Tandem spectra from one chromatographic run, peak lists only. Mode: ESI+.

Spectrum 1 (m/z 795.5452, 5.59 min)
strong (15-100%):
241.9537,278.1991,283.1205,343.1437,353.6645,375.2520,403.8773,419.8642,523.2476,527.1932,537.4059,543.8151,553.3776,591.0359,638.9488,641.7239,673.2202,744.5683

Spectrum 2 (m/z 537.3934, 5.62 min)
strong (15-100%):
131.9559,187.1497,218.9525,247.9342,261.1850,264.9069,266.9257,314.8683,320.2345,334.9275,345.7998,361.1146,390.8604,402.8581,404.4897,425.3264,465.7006,537.3915

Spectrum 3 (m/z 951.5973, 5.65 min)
strong (15-100%):
191.0992,197.8688,273.1100,323.8596,334.7925,343.1067,371.8820,415.0816,437.1900,438.1932,439.1977,508.8382,536.9581,537.3946,538.4085,644.2977,698.9886,949.8184

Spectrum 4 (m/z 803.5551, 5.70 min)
weak (0-15%):
202.1786,233.0892,289.1425,307.2650,366.3872,440.8627,462.2152,501.7874,508.0218,511.1624,537.1393,546.7992,557.1379,560.1157,717.5706
strong (15-100%):
537.3911,538.3955,539.3960

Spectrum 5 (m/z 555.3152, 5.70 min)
strong (15-100%):
92.9807,123.1147,151.1129,177.0280,190.9590,233.0912,234.1053,246.8419,250.1772,263.1960,287.1975,289.1510,304.9145,307.1813,313.1683,494.4093,522.2785,522.3195

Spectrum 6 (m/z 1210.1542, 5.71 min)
weak (0-15%):
177.0227,211.2696
strong (15-100%):
132.9868,233.0963,238.0256,249.9946,289.1517,289.3061,291.1982,389.8694,407.1842,468.4105,536.9492,581.0383,867.9991,910.0659,922.0054,943.9728

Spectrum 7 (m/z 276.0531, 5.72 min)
strong (15-100%):
95.0499,99.0036,114.0097,120.0815,123.0440,145.0700,155.0182,156.0115,158.0662,158.0963,160.9065,162.8920,170.0538,189.1124,195.0762,198.9342,244.1381,261.1366

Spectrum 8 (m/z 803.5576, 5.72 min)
strong (15-100%):
214.9216,259.9639,263.1926,279.2157,289.1557,290.1529,291.2083,293.2122,444.0065,452.8913,464.8460,471.1107,483.8271,514.8722,537.3927,538.3995,539.3798,655.0067

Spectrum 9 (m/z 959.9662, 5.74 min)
strong (15-100%):
133.9823,184.9910,249.1768,289.1128,290.1091,322.2461,358.0608,392.8614,428.8716,453.8615,498.4796,537.3947,590.7643,612.8377,641.7384,740.6624,742.8036,807.8357

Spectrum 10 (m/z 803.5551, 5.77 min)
strong (15-100%):
107.0734,217.1096,218.9523,279.1391,289.1467,310.8932,379.9353,434.8276,488.9230,525.7132,537.3931,538.3985,540.3994,543.6198,550.7664,618.9825,629.2703,801.5042

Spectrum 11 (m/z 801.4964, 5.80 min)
strong (15-100%):
163.0087,214.9243,215.0936,289.1906,343.1839,361.2351,440.0100,482.9734,499.8091,502.9019,511.8639,521.9139,537.3872,539.3866,543.8052,553.3804,782.6575,801.4988

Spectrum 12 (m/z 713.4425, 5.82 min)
weak (0-15%):
111.0412,233.1133,296.9181,331.1750,339.2354,444.8748,482.7723,643.5246,646.5880,681.6376,709.5893
strong (15-100%):
326.0984,407.1913,541.5474,563.7385,587.0646,606.0473,713.4495

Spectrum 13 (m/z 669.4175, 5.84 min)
weak (0-15%):
167.0048,179.1048,206.8921,225.0373,235.1721,240.9192,289.1400,298.8763,352.0828,408.1884,414.1736,468.5565,517.0331,538.3840,599.0659,626.0292
strong (15-100%):
439.0296,669.4142

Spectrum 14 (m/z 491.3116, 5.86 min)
strong (15-100%):
133.0648,134.1000,229.0742,255.7803,257.1512,260.1630,261.1463,261.1849,263.1475,274.3285,276.1612,280.1212,289.1402,289.2079,291.1370,373.7383,380.2305,383.1664

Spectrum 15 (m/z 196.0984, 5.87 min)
strong (15-100%):
102.9294,117.0087,124.9856,129.0705,132.1114,133.0602,138.0469,145.0676,147.9610,155.0688,156.9547,159.0813,165.0661,173.0308,173.9943,176.9909,183.0903,187.0080

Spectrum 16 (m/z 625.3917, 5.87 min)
strong (15-100%):
113.0554,139.0730,158.0212,163.1741,171.0676,251.8136,287.1475,339.1777,379.8619,434.1600,481.8155,489.4649,513.2703,515.9432,521.9872,539.4117,553.2968,625.3848

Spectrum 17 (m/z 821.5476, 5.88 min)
weak (0-15%):
365.2680,372.4275,536.8339,539.3942,540.3868,541.3966
strong (15-100%):
537.3928,538.3962

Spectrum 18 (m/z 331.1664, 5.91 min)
strong (15-100%):
81.9262,94.9873,109.0664,121.0660,127.0169,132.0564,149.1003,167.0203,168.0688,169.0042,186.9181,187.0138,219.0412,229.1072,240.2646,241.2605,258.1283,275.1077

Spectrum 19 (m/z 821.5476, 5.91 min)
strong (15-100%):
132.9844,256.1591,293.2223,297.1788,307.1286,307.1844,337.0980,358.8485,369.2039,455.2959,491.1966,521.3141,534.7971,537.3967,537.4524,538.3926,612.1827,648.3049

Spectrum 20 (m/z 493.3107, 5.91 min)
weak (0-15%):
111.0412,131.9238,150.0260,167.0820,182.9744,198.0424,215.1491,226.1135,243.1254,272.2554,286.8364,330.0640,340.0314,343.0771,421.2312,460.1460
strong (15-100%):
241.0658,493.3110

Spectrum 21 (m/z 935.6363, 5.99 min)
strong (15-100%):
128.9552,146.9832,192.7897,203.0398,336.1270,398.8216,419.1776,420.1754,421.2360,422.2324,440.4032,538.4375,564.7936,642.6977,724.1168,752.8794,815.6795,922.0720

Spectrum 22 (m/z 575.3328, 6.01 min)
weak (0-15%):
201.1129,225.0285,240.9578,283.1372,297.8347,315.1105,315.1495,471.8541
strong (15-100%):
184.0017,210.9369,261.1784,277.1770,278.1807,299.1607,300.1580,320.1489,333.1331,385.0915

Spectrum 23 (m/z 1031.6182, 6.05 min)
strong (15-100%):
200.8788,309.2112,333.1195,385.1671,394.9395,404.9220,442.2093,537.3898,538.4006,538.4628,542.4097,567.2034,571.3492,625.0788,669.7595,680.9940,725.2737,822.7830

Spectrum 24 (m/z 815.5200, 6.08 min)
strong (15-100%):
257.1286,283.2278,301.0759,370.8659,391.1910,394.8804,468.9405,497.0904,511.0005,520.2473,537.2906,537.3896,538.3943,539.3964,561.1478,600.7044,813.4981,815.5083

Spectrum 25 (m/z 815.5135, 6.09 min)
strong (15-100%):
114.9873,232.0966,243.1254,249.0074,272.1309,274.8860,288.9203,350.9673,468.2898,473.9924,537.3908,538.3923,538.4630,539.3909,539.4333,706.0316,812.6012,815.5098

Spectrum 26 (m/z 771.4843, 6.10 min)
weak (0-15%):
171.0702,184.1746,186.9264,215.0822,252.9805,259.1143,259.9769,270.9665,287.1570,329.2476,331.1753,391.1909,523.2690,537.4076,538.4008,622.8267,768.2659
strong (15-100%):
771.4905

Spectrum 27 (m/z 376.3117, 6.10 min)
strong (15-100%):
102.0912,122.9535,134.1000,158.1614,184.1314,203.1133,206.0514,233.1712,238.8677,239.0892,239.9209,247.1703,297.0728,302.1921,311.2929,312.2870,332.2193,368.3524

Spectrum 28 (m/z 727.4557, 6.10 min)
weak (0-15%):
185.0914,214.9207,226.9465,227.1294,246.1045,259.2457,303.1411,375.1827,478.2180,488.4571,555.2743,566.9998,573.3777,642.3530,655.3484
strong (15-100%):
537.3994,641.3621,727.4592

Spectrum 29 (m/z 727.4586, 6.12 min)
weak (0-15%):
49.0603,199.0909,259.0278,274.1340,314.1234,340.3327,400.0784,436.1612,455.2113,512.9637,537.4072,590.2570,641.3477,642.3505,643.3484,664.1310,720.6660
strong (15-100%):
727.4569

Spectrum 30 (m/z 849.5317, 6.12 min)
weak (0-15%):
260.1373,311.3042,335.1232,341.9060,371.7210,406.1645,413.0081,446.1817,501.9299,540.3883,540.4214,564.7649,566.0332,613.3607,808.0128
strong (15-100%):
537.3902,538.3937,539.3942

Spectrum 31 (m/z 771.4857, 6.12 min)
weak (0-15%):
117.0324,133.1016,202.1134,217.1097,226.9554,242.1085,243.1192,288.9270,294.9017,315.1807,370.7891,380.7702,388.8953,404.8138,481.0643,574.7654,766.2137
strong (15-100%):
771.4876

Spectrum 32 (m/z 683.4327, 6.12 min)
weak (0-15%):
126.0716,148.0869,155.0678,172.0687,232.0981,243.1202,261.0852,271.1522,423.0349,431.8159,435.2181,487.4194,488.1315,550.7014,561.8691,597.3367,645.9004
strong (15-100%):
683.4324

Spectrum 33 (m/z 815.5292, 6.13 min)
weak (0-15%):
99.1087,134.9981,221.2556,299.0450,301.1419,301.2069,314.2151,322.2678,385.0270,490.1785,526.5170,537.2535,537.3090,539.3866,539.3932,540.3993
strong (15-100%):
537.3902,538.3967

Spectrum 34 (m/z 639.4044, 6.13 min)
weak (0-15%):
111.0371,122.1031,123.0926,169.0742,200.0958,204.0165,223.0117,244.1257,274.2131,297.0555,301.1465,331.1797,347.7938,406.8547,513.3335,553.2874,565.2711
strong (15-100%):
639.4070

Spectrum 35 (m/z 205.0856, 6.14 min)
strong (15-100%):
96.1351,107.0673,121.0233,121.1000,143.0799,171.0883

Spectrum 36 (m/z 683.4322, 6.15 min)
weak (0-15%):
139.0706,144.1796,156.0259,167.8908,216.0961,220.9004,259.1122,271.1545,272.1011,274.1522,331.1680,335.3353,353.0544,396.8680,419.2361,474.2954,597.3257
strong (15-100%):
683.4297

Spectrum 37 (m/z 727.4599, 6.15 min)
weak (0-15%):
182.1542,220.9359,227.1262,241.1586,244.1318,259.1173,301.1400,350.8999,368.7489,403.2294,419.2198,463.2252,537.2993,540.0663,593.3506,601.3137,642.3237
strong (15-100%):
727.4590

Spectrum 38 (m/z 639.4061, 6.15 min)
weak (0-15%):
140.0511,155.0727,157.0768,183.0929,217.0633,223.0007,241.0040,279.0565,301.1377,362.1917,375.2016,411.0243,553.2811,553.3210,554.2838,597.7513
strong (15-100%):
361.1851,639.4049

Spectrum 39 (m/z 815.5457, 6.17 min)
weak (0-15%):
200.0388,249.9408,259.2583,290.2850,301.1379,303.1547,304.8968,366.4401,368.2216,369.2052,429.4489,536.9071,538.4791,539.1928,540.3934
strong (15-100%):
537.3909,538.3963,539.3893

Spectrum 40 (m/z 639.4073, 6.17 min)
weak (0-15%):
140.8342,179.0062,183.1010,199.0954,200.1028,230.1113,243.1252,244.1328,287.1297,301.1373,303.1322,306.1771,313.2665,331.1496,335.0728,553.2982,554.3063
strong (15-100%):
639.4025

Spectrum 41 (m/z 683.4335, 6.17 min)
weak (0-15%):
95.8876,172.9993,195.0344,215.0867,243.1142,271.1517,301.1342,331.1714,347.1665,361.0839,404.1891,406.1521,425.2028,427.2039,469.2158,537.3937,599.3678
strong (15-100%):
683.4316

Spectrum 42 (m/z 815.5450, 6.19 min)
weak (0-15%):
112.0250,123.1169,226.9465,241.2144,262.8925,301.1411,366.9284,410.9964,460.9024,476.1876,490.2535,537.4968,538.5547,540.3966,571.3588
strong (15-100%):
537.3920,538.3969,539.3962

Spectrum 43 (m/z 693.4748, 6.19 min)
weak (0-15%):
213.1106,220.9331,284.0624,330.1113,387.0959,401.1860,426.1765,459.9628,525.2711,534.8666,551.8372,607.3716,614.6776,622.4245,687.3246,687.8831,691.0240
strong (15-100%):
693.4727

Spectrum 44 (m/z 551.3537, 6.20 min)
weak (0-15%):
155.0678,172.0635,175.9888,183.0973,188.0766,195.0235,199.0873,244.9319,250.9049,257.2180,287.1397,313.1852,336.1160,340.4135,425.2025,466.2548
strong (15-100%):
465.2452,551.3506

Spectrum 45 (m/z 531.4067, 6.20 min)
strong (15-100%):
93.0690,101.0700,105.0017,105.0728,149.0258,173.0470,176.9962,194.9735,214.1812,229.1647,250.1677,251.9021,260.1374,286.2134,287.9096,301.1449,363.2168,503.3178

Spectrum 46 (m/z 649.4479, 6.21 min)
weak (0-15%):
90.9782,224.9477,253.0562,274.1404,301.1480,326.0948,383.3141,385.0853,410.8345,440.8246,481.2490,533.1596,538.4347,564.2159,577.4927,591.0789,646.9625
strong (15-100%):
649.4443

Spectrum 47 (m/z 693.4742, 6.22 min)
weak (0-15%):
199.0014,390.8875,465.9449,467.1745,571.2297
strong (15-100%):
215.9498,220.9329,258.1634,259.0628,301.1418,394.2078,419.1748,491.1877,518.7451,671.6196,679.4413,691.2011,693.4753

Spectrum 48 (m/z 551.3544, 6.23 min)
weak (0-15%):
111.0411,127.0332,142.0602,142.1195,149.9819,156.0759,157.0766,199.0971,220.9297,230.9907,287.1457,303.1475,313.1808,380.3347,407.4966,465.2456,467.2472
strong (15-100%):
551.3524

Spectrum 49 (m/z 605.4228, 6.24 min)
weak (0-15%):
133.0876,178.9448,182.9204,200.1541,205.0779,311.2545,345.1702,347.7635,406.2079,437.2237,445.9035,489.4288,530.0936,537.4048,542.5524,599.0311,603.8047
strong (15-100%):
605.4216

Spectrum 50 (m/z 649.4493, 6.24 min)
weak (0-15%):
245.2523,261.1169,319.1698,344.8634,359.2441,458.7718,518.8081,538.4019,544.3713,603.2033
strong (15-100%):
143.0964,216.9872,253.1003,369.1346,521.1863,537.3956,539.3860,649.4500

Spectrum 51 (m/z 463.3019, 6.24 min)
weak (0-15%):
112.0416,133.0646,200.0921,244.1253,301.1270,304.9000,322.3780,331.2254,337.1688,357.2400,366.1275,378.1873,387.3105,392.2144,393.3622,394.2272,408.2885
strong (15-100%):
463.3005

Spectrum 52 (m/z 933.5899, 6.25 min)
strong (15-100%):
206.1310,307.1074,335.8782,388.2747,410.8624,419.1795,420.1812,421.2307,436.2852,488.7729,509.3270,526.8359,537.3900,538.3928,599.3297,609.7518,782.5679,813.9619

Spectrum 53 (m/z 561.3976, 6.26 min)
weak (0-15%):
147.1076,154.9389,204.9471,282.2604,283.0568,312.9884,317.1962,322.8145,328.9946,331.1683,339.2136,348.0944,392.8616,393.2043,435.2678,475.3147,541.1401
strong (15-100%):
561.3932

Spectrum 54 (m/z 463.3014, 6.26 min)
weak (0-15%):
62.0689,127.0321,171.0935,185.1238,186.0753,188.0632,199.0970,200.0980,217.9933,244.9442,275.1961,334.2028,337.1550,350.2925,380.0674,383.1506,384.1213
strong (15-100%):
463.3005

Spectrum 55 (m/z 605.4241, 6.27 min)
weak (0-15%):
220.1822,314.0633,385.1792,512.8419
strong (15-100%):
111.0559,219.1684,233.1164,263.9390,315.1909,316.1916,317.2352,328.1757,437.2466,459.1689,505.7674,537.3989,556.9449,605.4206

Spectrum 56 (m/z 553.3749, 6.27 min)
weak (0-15%):
117.9622,192.1324,200.1515,215.0820,239.9577,252.2274,266.0872,297.2784,306.8323,307.1740,315.0694,315.1683,385.1714
strong (15-100%):
112.0490,203.8828,313.1801,551.3542,553.3678

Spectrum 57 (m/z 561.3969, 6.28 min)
weak (0-15%):
107.9713,208.0160,217.9875,247.9627,253.7979,270.9534,274.1374,333.9338,375.1673,377.2404,388.8011,403.3536,423.9483,437.2802,467.2696,505.2844,559.5081
strong (15-100%):
561.3975

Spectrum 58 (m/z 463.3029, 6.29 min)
strong (15-100%):
112.0419,156.0956,171.0989,200.1038,207.0326,248.0567,256.0478,280.9346,311.0129,321.2539,339.2065,370.2605,377.1514,377.1990,392.3294,405.0823,428.9092,463.2970

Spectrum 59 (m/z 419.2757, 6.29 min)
weak (0-15%):
127.0322,153.1653,179.0197,179.2008,187.0734,204.9415,204.9786,224.9062,243.0479,266.0679,279.2026,292.1330,293.1442,333.1682,381.1898,399.1355,417.2419
strong (15-100%):
419.2725

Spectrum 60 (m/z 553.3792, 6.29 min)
strong (15-100%):
49.9566,112.0503,127.0370,133.0826,133.9618,145.0173,145.1012,156.0832,165.0840,287.1941,297.2786,313.1828,316.3144,354.3362,410.2001,430.1714,507.2863,551.3567

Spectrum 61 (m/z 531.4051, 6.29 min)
strong (15-100%):
67.9048,104.9997,115.0193,119.0174,133.0694,188.9209,216.9896,219.0320,238.0471,243.1472,287.0693,311.9226,329.2151,375.8847,386.1527,409.0417,473.3557,529.2793

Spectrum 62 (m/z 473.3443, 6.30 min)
weak (0-15%):
107.0838,171.1014,199.1335,218.8581,240.1521,243.1253,251.0435,281.9529,295.0691,298.1645,298.2813,305.1435,306.0658,371.1800,401.1898,457.2900,469.0609
strong (15-100%):
473.3420

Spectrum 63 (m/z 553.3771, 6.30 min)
strong (15-100%):
134.9934,155.0702,186.9454,201.0818,239.1014,251.0813,281.0679,297.2706,307.0904,313.1740,316.3177,316.8348,354.3291,354.3513,376.0041,427.0684,523.0153,551.3525

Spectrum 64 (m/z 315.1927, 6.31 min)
strong (15-100%):
105.0361,110.9762,113.0384,126.9716,144.9609,148.0845,162.9743,170.0512,174.9183,189.1233,196.0798,198.1237,198.9819,202.1671,221.9311,223.1157,234.9817,260.0570

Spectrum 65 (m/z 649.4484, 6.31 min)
weak (0-15%):
219.1085,308.7528,316.1974,333.1993,336.7912,371.2106,383.1351,408.0920,437.8128,534.2036,538.3832,539.4404,566.0662,607.4399,628.7065,646.3605
strong (15-100%):
537.3970,649.4468

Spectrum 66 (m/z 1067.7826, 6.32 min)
weak (0-15%):
277.8272,313.2152,327.0085,360.1128,371.2413,393.1536,415.2560,444.3840,538.3689,644.7625,755.1688,867.9398
strong (15-100%):
313.1768,314.1757,537.3898,553.3856,554.3900,555.3821

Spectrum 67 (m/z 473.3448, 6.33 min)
weak (0-15%):
105.0708,120.0794,154.9365,178.9717,212.0253,244.1972,251.0530,286.8535,309.0468,355.4334,372.2661,380.7585,387.1467,390.4315,403.8773,415.1790,428.2416
strong (15-100%):
473.3413

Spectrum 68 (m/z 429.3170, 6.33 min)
weak (0-15%):
95.0844,97.1038,115.0748,176.9962,216.1372,253.0058,261.1367,263.0991,282.1824,311.3007,321.2111,342.0054,365.6902,368.3441,371.1533,407.1037
strong (15-100%):
202.1021,429.3151

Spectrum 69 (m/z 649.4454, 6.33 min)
strong (15-100%):
129.9584,207.0611,250.9584,279.0529,385.1754,388.1852,391.1751,403.2016,424.9857,508.6184,537.3947,538.4120,575.5435,579.3458,591.3311,647.4238,647.7834,649.4474

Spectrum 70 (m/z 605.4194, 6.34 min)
weak (0-15%):
184.9398,226.9434,232.9615,254.9470,290.1259,323.2261,347.7047,366.2271,369.2194,376.2088,384.8279,452.8872,538.3793,538.4179,559.1361,603.3266
strong (15-100%):
537.3921,605.4201

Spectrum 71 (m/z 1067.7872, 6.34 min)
strong (15-100%):
263.1994,290.8552,313.1798,314.1481,345.2300,380.7042,387.1663,395.9211,440.7038,516.1512,538.3981,553.3891,554.3927,555.3514,561.0391,616.3366,814.7073,845.5811

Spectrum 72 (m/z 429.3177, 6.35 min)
weak (0-15%):
162.0472,181.0707,182.9880,202.1031,211.1220,222.9820,235.2425,256.8350,261.0402,272.0849,301.1206,311.2961,312.2883,315.1402,322.9005,339.7638,368.3479
strong (15-100%):
429.3155

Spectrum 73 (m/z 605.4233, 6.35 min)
weak (0-15%):
126.9492,218.9995,235.0044,237.8751,325.1864,369.1505,372.0703,387.1506,507.2324,536.5617,537.3871,539.3823,547.3110,548.7135,568.3179,586.5106
strong (15-100%):
538.3984,605.4184

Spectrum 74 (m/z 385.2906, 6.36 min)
strong (15-100%):
119.0847,133.9134,156.0931,167.0178,183.1011,191.1405,198.9707,204.0108,239.1354,241.0567,253.9945,281.0847,285.1705,285.9541,305.1056,330.2161,330.8204,385.2904

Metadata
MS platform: maXis
Run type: standard
Extract: methanol
Dose: 10 µM
Project: NIH Pharmacologically Active Library
